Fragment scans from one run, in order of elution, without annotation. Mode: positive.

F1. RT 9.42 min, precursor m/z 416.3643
n	mz	RelativeIntensity (%)
1	123.0788	3
2	150.0667	11
3	151.0747	72
4	152.0782	8
5	177.0905	6
6	191.1070	12
7	192.1097	2
8	205.1244	5
9	416.3649	100

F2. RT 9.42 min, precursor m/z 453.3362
n	mz	RelativeIntensity (%)
1	98.9863	10
2	117.0906	7
3	157.1245	7
4	175.1080	5
5	175.1315	8
6	187.0352	70
7	187.1105	11
8	196.1006	8
9	227.2194	8
10	313.2749	5
11	408.4156	6
12	411.3589	14
13	412.3645	5
14	437.7981	5
15	450.3721	4
16	451.3124	7
17	451.3771	5
18	453.3304	100

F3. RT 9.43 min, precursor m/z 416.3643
n	mz	RelativeIntensity (%)
1	122.0717	3
2	123.0791	2
3	150.0664	13
4	151.0746	66
5	152.0803	10
6	177.0897	7
7	191.1059	17
8	192.1103	2
9	205.1216	4
10	416.3644	100

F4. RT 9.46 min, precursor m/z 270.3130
n	mz	RelativeIntensity (%)
1	206.1967	4
2	211.1108	4
3	239.1878	4
4	270.3134	100

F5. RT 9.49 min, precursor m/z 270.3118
n	mz	RelativeIntensity (%)
1	85.1005	4
2	99.1246	4
3	175.0795	3
4	198.0928	3
5	204.7609	8
6	209.1893	4
7	270.3154	100

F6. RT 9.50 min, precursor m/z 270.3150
n	mz	RelativeIntensity (%)
1	85.0996	7
2	99.1139	6
3	195.1747	9
4	213.1300	5
5	252.2718	5
6	270.3122	100

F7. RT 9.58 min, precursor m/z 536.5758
n	mz	RelativeIntensity (%)
1	87.0440	9
2	89.0505	5
3	98.9827	4
4	107.0875	7
5	165.0871	5
6	205.1998	8
7	219.2014	11
8	225.0418	5
9	238.2492	8
10	255.2113	7
11	262.2568	6
12	263.2478	5
13	282.2796	61
14	283.2700	7
15	284.2886	22
16	299.3023	7
17	300.3424	8
18	307.2574	6
19	312.2895	5
20	312.3242	5
21	327.1814	6
22	336.1143	6
23	361.2231	5
24	372.0952	7
25	396.2740	5
26	445.4807	4
27	445.6918	5
28	489.8046	7
29	491.2477	6
30	516.5218	6
31	520.5341	6
32	533.2929	16
33	533.3477	5
34	533.3893	6
35	534.4543	8
36	536.5789	100

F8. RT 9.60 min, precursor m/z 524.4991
n	mz	RelativeIntensity (%)
1	89.0577	11
2	129.0675	10
3	138.0584	10
4	151.0754	10
5	164.0554	9
6	181.0796	8
7	184.1670	10
8	190.9007	7
9	198.2031	7
10	227.1880	12
11	236.2345	16
12	238.2640	13
13	250.2520	63
14	251.2585	33
15	264.2659	44
16	266.1098	11
17	268.2635	12
18	269.2507	8
19	271.2833	8
20	282.2795	10
21	283.2600	7
22	284.2988	10
23	285.2784	10
24	422.3989	8
25	463.2851	9
26	479.3142	9
27	481.5259	13
28	499.3992	8
29	501.2217	10
30	506.3217	8
31	506.4918	100
32	507.4950	23
33	508.0609	14
34	509.9286	8
35	522.4246	11
36	522.5998	52

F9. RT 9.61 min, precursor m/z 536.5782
n	mz	RelativeIntensity (%)
1	81.0292	4
2	89.0597	4
3	93.0598	4
4	109.1023	5
5	154.0844	5
6	184.1703	3
7	226.8913	4
8	251.1875	3
9	254.2804	3
10	275.1103	4
11	280.2628	3
12	281.2903	9
13	282.2787	45
14	284.2973	7
15	299.3069	15
16	301.1797	3
17	312.3263	3
18	347.3429	4
19	355.0705	4
20	356.0683	3
21	356.1702	4
22	359.1746	3
23	381.7921	4
24	403.3726	4
25	403.7807	6
26	405.3342	4
27	434.3932	3
28	444.8144	4
29	447.2243	5
30	491.4136	5
31	502.4971	3
32	533.3507	3
33	533.4525	3
34	534.4672	4
35	534.5034	3
36	536.5806	100

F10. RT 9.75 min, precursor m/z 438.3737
n	mz	RelativeIntensity (%)
1	85.0476	3
2	98.9838	100
3	116.9940	12
4	267.1805	3
5	309.2277	3
6	436.3971	7
7	438.3738	86

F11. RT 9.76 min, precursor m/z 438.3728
n	mz	RelativeIntensity (%)
1	83.0835	3
2	87.0439	4
3	98.9839	100
4	123.1186	4
5	436.4011	7
6	438.3726	47

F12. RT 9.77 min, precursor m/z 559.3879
n	mz	RelativeIntensity (%)
1	81.0312	12
2	87.0348	14
3	87.0494	8
4	124.0818	30
5	149.1363	12
6	171.1338	8
7	178.9734	13
8	184.0784	9
9	226.1149	9
10	262.1711	10
11	266.2564	9
12	271.2888	9
13	283.2675	8
14	284.2970	22
15	297.2192	8
16	297.2467	12
17	315.1000	11
18	326.2789	8
19	378.3418	8
20	457.2787	9
21	486.4333	13
22	515.3182	9
23	516.3257	15
24	538.5038	20
25	539.5188	13
26	556.5340	10
27	557.3590	32
28	557.4369	15
29	557.5641	9
30	559.3821	100

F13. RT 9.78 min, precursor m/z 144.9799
n	mz	RelativeIntensity (%)
1	121.9650	100
2	123.9639	7
3	131.9622	16
4	144.9809	26

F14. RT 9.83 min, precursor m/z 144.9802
n	mz	RelativeIntensity (%)
1	121.9651	100
2	131.9627	12
3	144.9794	25

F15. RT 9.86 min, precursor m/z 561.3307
n	mz	RelativeIntensity (%)
1	98.9818	5
2	124.0909	12
3	125.0771	6
4	130.1546	5
5	134.1061	4
6	147.1165	6
7	160.1310	5
8	179.1410	6
9	192.1626	8
10	264.2416	6
11	274.1880	5
12	284.2550	7
13	304.2684	6
14	310.3108	11
15	311.1419	5
16	321.2309	4
17	327.3376	5
18	350.8261	7
19	411.2627	7
20	457.1745	5
21	457.2808	5
22	469.3057	6
23	487.4440	5
24	499.4758	4
25	499.7506	6
26	515.3177	23
27	516.3160	4
28	541.4247	5
29	544.4604	6
30	546.5209	4
31	558.3625	6
32	558.5316	6
33	559.3774	100
34	559.5075	17
35	559.5717	8
36	561.3260	87

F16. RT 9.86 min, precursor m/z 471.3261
n	mz	RelativeIntensity (%)
1	87.0453	6
2	93.0610	4
3	165.0868	4
4	193.0510	7
5	205.1172	6
6	209.0751	5
7	407.4186	4
8	425.2897	4
9	468.5368	4
10	469.2231	4
11	469.3226	4
12	469.3631	4
13	469.4008	7
14	471.3271	100

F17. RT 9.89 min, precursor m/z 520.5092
n	mz	RelativeIntensity (%)
1	95.0824	5
2	98.9846	7
3	121.1028	3
4	145.0852	4
5	219.0872	7
6	252.2690	8
7	256.2656	4
8	264.2299	3
9	264.2670	100
10	265.0825	4
11	265.2701	21
12	268.2607	5
13	282.2759	19
14	283.2828	13
15	359.0419	4
16	435.3638	4
17	477.9325	4
18	490.4895	3
19	502.5092	6
20	503.5140	7
21	517.1772	3
22	517.3499	10
23	518.3325	5
24	520.5132	55

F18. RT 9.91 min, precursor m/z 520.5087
n	mz	RelativeIntensity (%)
1	115.1029	7
2	177.1137	4
3	183.1703	5
4	224.2380	13
5	247.2441	4
6	252.2686	27
7	256.2648	7
8	263.9174	4
9	264.2672	100
10	265.2693	31
11	266.2753	10
12	277.0578	5
13	277.2370	6
14	278.2231	7
15	282.2804	21
16	283.2594	4
17	290.1145	5
18	353.0899	4
19	426.3106	4
20	435.3635	10
21	436.3670	5
22	490.4904	10
23	499.1379	6
24	502.5030	20
25	503.5169	4
26	504.5177	3
27	517.3306	14
28	517.3754	4
29	517.5300	7
30	518.3285	9
31	518.4240	3
32	518.4982	4
33	518.5812	4
34	520.5115	64

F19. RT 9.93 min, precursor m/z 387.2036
n	mz	RelativeIntensity (%)
1	189.1589	26
2	296.1879	30
3	323.1740	30
4	339.2165	32
5	339.3438	27
6	341.1949	100
7	343.2088	52
8	369.3545	42
9	371.2283	30
10	385.2559	73

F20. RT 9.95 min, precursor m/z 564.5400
n	mz	RelativeIntensity (%)
1	117.0900	7
2	121.1010	7
3	127.1455	8
4	134.0873	6
5	135.1195	7
6	151.8149	9
7	236.1086	8
8	253.2637	6
9	262.2533	17
10	263.2557	6
11	264.2685	88
12	279.2282	11
13	281.2942	13
14	282.2708	29
15	283.2742	7
16	285.3054	6
17	307.2648	7
18	309.3301	7
19	310.3084	19
20	310.3480	9
21	311.2436	7
22	311.2871	9
23	325.2188	6
24	327.3386	10
25	349.3390	7
26	416.2394	6
27	515.3129	8
28	515.3476	10
29	543.4690	7
30	546.5223	49
31	547.5284	34
32	561.3267	100
33	561.3927	20
34	562.1262	6
35	562.3263	32
36	562.5027	6

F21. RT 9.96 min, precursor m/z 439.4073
n	mz	RelativeIntensity (%)
1	89.0534	8
2	98.9841	34
3	109.0945	10
4	161.1296	8
5	183.0244	6
6	227.2003	7
7	231.1746	6
8	325.2741	6
9	327.3386	9
10	347.1118	7
11	379.2013	5
12	422.3578	11
13	433.2630	6
14	436.3881	10
15	437.1900	7
16	437.2416	37
17	437.4020	11
18	439.4013	100

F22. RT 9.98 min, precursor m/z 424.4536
n	mz	RelativeIntensity (%)
1	137.1337	2
2	165.0869	1
3	168.0682	2
4	169.0980	1
5	172.1731	2
6	173.1729	2
7	178.1676	3
8	188.9834	1
9	200.0713	2
10	200.2006	4
11	223.1115	1
12	242.2873	2
13	256.2616	2
14	258.1191	2
15	271.2183	1
16	298.7946	2
17	299.7721	1
18	315.0531	2
19	326.3193	1
20	335.1882	2
21	377.3183	2
22	398.2365	2
23	422.4346	1
24	424.4539	100

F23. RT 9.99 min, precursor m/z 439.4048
n	mz	RelativeIntensity (%)
1	98.9835	42
2	100.9818	6
3	135.0920	5
4	137.1093	10
5	151.1215	10
6	203.1245	6
7	274.7120	6
8	286.2372	4
9	311.2422	14
10	323.1844	7
11	379.2158	6
12	397.1768	12
13	421.2124	6
14	421.3340	6
15	423.3615	7
16	435.0919	4
17	436.3061	5
18	437.1909	17
19	437.2326	27
20	437.2958	5
21	437.3934	8
22	439.4065	100

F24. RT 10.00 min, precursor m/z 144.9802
n	mz	RelativeIntensity (%)
1	87.0199	7
2	121.9654	100
3	123.9631	11
4	131.9622	26
5	144.9805	18

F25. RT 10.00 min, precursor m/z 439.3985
n	mz	RelativeIntensity (%)
1	87.0464	35
2	98.9839	100
3	100.9876	21
4	199.1704	22
5	245.1638	15
6	265.1014	15
7	319.1953	20
8	422.3536	16
9	423.3263	25
10	436.4200	37
11	437.1841	30
12	437.2065	40
13	437.2402	55
14	437.2876	42
15	437.3698	19

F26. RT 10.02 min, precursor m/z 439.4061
n	mz	RelativeIntensity (%)
1	87.0441	4
2	98.9840	39
3	99.9937	5
4	100.9876	8
5	103.9040	4
6	109.0775	4
7	167.0716	4
8	177.1580	5
9	186.2211	4
10	220.1523	5
11	227.1682	6
12	243.0771	6
13	259.1070	3
14	269.1765	4
15	273.2538	3
16	303.1162	3
17	377.1937	6
18	379.2165	5
19	381.1790	5
20	384.3571	2
21	393.3936	3
22	393.9585	5
23	398.9647	4
24	409.3476	3
25	421.3521	3
26	434.5308	3
27	436.3946	3
28	437.1419	4
29	437.1862	9
30	437.2304	18
31	437.2689	4
32	439.4037	100

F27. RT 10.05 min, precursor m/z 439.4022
n	mz	RelativeIntensity (%)
1	87.0414	3
2	98.9845	24
3	113.1299	4
4	136.1235	5
5	159.0918	2
6	197.1204	5
7	217.1827	5
8	251.1373	3
9	256.2204	5
10	270.9543	3
11	299.2654	3
12	313.9664	3
13	327.2809	3
14	327.3067	3
15	350.3403	3
16	412.9186	3
17	423.3574	2
18	437.1437	3
19	437.1978	12
20	437.2339	14
21	437.3976	4
22	439.4073	100

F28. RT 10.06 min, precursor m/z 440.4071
n	mz	RelativeIntensity (%)
1	87.0447	20
2	89.0548	8
3	98.9841	12
4	121.0993	9
5	142.0919	7
6	145.0819	12
7	175.0273	11
8	213.0979	6
9	300.9797	6
10	341.2099	12
11	378.2734	13
12	379.2093	16
13	383.3503	7
14	437.3483	15
15	438.2239	7
16	438.3766	10
17	438.4434	10
18	438.5043	69
19	440.4104	100

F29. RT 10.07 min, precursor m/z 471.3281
n	mz	RelativeIntensity (%)
1	87.0433	7
2	98.9840	6
3	147.0646	9
4	246.1191	10
5	293.1276	7
6	314.2813	6
7	348.2743	5
8	350.1389	7
9	373.1863	8
10	383.2118	7
11	396.1863	8
12	406.7347	6
13	426.7946	7
14	429.2899	6
15	430.4149	8
16	468.3314	13
17	468.4106	7
18	469.3300	21
19	469.4730	10
20	471.3239	100

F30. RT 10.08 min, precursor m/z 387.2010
n	mz	RelativeIntensity (%)
1	220.8633	5
2	263.0146	6
3	333.1510	9
4	339.3110	9
5	341.1942	18
6	343.2003	5
7	383.1152	5
8	385.2523	18
9	385.2964	15
10	387.1992	100

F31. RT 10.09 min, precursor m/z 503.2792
n	mz	RelativeIntensity (%)
1	175.1251	6
2	199.0880	5
3	224.9175	7
4	228.2067	5
5	229.1319	11
6	234.1983	6
7	247.1693	8
8	268.2806	9
9	280.2660	4
10	311.2936	9
11	329.9372	4
12	331.2117	5
13	383.3376	5
14	404.9041	4
15	412.2830	7
16	432.9878	5
17	457.2273	6
18	457.2940	14
19	458.2788	7
20	472.3015	4
21	500.4165	11
22	500.4637	7
23	501.3388	31
24	501.3760	18
25	501.4554	4
26	503.2803	100

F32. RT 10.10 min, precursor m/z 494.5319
n	mz	RelativeIntensity (%)
1	90.9743	10
2	98.9849	26
3	164.8873	11
4	188.1044	10
5	235.1670	17
6	242.2779	12
7	267.1734	10
8	292.2815	8
9	336.8001	11
10	435.3562	6
11	453.3422	31
12	454.3292	6
13	457.2374	11
14	457.3405	10
15	491.3751	8
16	491.4193	10
17	492.5159	7
18	492.5642	10
19	494.5373	100

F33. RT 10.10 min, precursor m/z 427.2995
n	mz	RelativeIntensity (%)
1	154.0616	47
2	163.1064	70
3	198.0197	70
4	207.1783	40
5	226.9477	63
6	278.8110	100
7	322.1175	49
8	339.3533	98
9	365.2008	53
10	386.9935	84
11	407.1906	58
12	425.1676	44
13	425.2867	67
14	425.4339	53

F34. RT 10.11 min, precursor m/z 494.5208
n	mz	RelativeIntensity (%)
1	87.0435	29
2	98.9839	100
3	116.9915	34
4	177.1100	29
5	187.0371	29
6	213.1290	41
7	267.1654	29
8	270.3104	27
9	273.0132	40
10	274.8034	34
11	283.2609	26
12	285.2664	22
13	295.7675	40
14	312.3255	30
15	421.8247	33
16	435.3554	37
17	454.3376	25
18	457.8030	27
19	475.4377	29
20	488.6719	29
21	492.3447	30
22	492.4011	32
23	492.4903	25
24	492.5342	27

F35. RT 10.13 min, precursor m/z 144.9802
n	mz	RelativeIntensity (%)
1	121.9650	100
2	131.9602	21
3	144.9815	16

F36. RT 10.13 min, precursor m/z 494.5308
n	mz	RelativeIntensity (%)
1	98.9840	85
2	103.0367	56
3	117.0881	49
4	203.1407	54
5	242.2575	100
6	242.2917	49
7	271.3162	51
8	281.3344	85
9	293.1722	73
10	353.8152	39
11	363.7760	54
12	370.3616	78
13	375.2176	56
14	377.2170	54
15	410.8703	73
16	426.2792	80
17	435.3546	39
18	453.3317	63
19	457.3342	61
20	487.9912	73
21	491.4181	59
22	492.5486	100

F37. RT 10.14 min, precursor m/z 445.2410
n	mz	RelativeIntensity (%)
1	137.0658	4
2	143.1038	5
3	187.0695	5
4	221.1115	6
5	258.2258	6
6	281.1635	5
7	312.1126	5
8	391.1149	3
9	399.2344	3
10	402.3656	3
11	402.4110	5
12	409.3784	4
13	415.2073	7
14	442.4500	3
15	443.2973	22
16	443.3323	26
17	443.4376	4
18	445.2418	100

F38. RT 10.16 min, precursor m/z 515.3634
n	mz	RelativeIntensity (%)
1	84.0449	53
2	96.0865	18
3	98.9853	36
4	123.1147	39
5	184.1697	38
6	267.0009	22
7	267.1670	27
8	283.2539	34
9	311.2897	20
10	324.0349	28
11	350.3539	21
12	411.2776	22
13	422.2083	19
14	469.3098	31
15	487.3533	18
16	495.4000	17
17	512.3773	33
18	512.5260	32
19	513.2369	21
20	513.3710	100
21	513.4872	44

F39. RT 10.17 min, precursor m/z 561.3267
n	mz	RelativeIntensity (%)
1	97.9004	11
2	117.0877	4
3	124.0853	12
4	156.0769	7
5	236.2284	5
6	239.2335	6
7	246.8611	5
8	256.2602	5
9	282.2718	11
10	283.1720	4
11	308.3005	5
12	309.2234	5
13	322.2724	5
14	327.3434	6
15	331.2552	5
16	392.1573	5
17	401.1916	5
18	405.7250	5
19	418.3797	7
20	441.2496	6
21	445.2762	4
22	457.2848	4
23	461.1765	6
24	469.3099	13
25	487.2754	5
26	501.3971	7
27	515.3192	20
28	515.3844	5
29	546.5331	10
30	558.4605	9
31	558.5226	4
32	559.2776	6
33	559.3801	85
34	559.5081	10
35	559.5963	5
36	561.3234	100

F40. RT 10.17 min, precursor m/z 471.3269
n	mz	RelativeIntensity (%)
1	87.0444	4
2	123.1201	6
3	147.1165	6
4	257.2357	5
5	289.2921	5
6	320.2045	6
7	333.1524	6
8	425.9911	4
9	432.0016	7
10	458.8714	6
11	469.1990	5
12	469.2540	4
13	469.3192	10
14	471.3317	100

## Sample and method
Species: Homo sapiens
Acquired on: maXis
Study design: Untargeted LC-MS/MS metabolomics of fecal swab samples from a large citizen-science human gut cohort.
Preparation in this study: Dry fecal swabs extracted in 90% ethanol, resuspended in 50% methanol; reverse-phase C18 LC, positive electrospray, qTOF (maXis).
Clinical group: unhealthy (not otherwise specified)
Extract: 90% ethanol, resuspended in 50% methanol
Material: feces
Data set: AmericanGut3K dataset
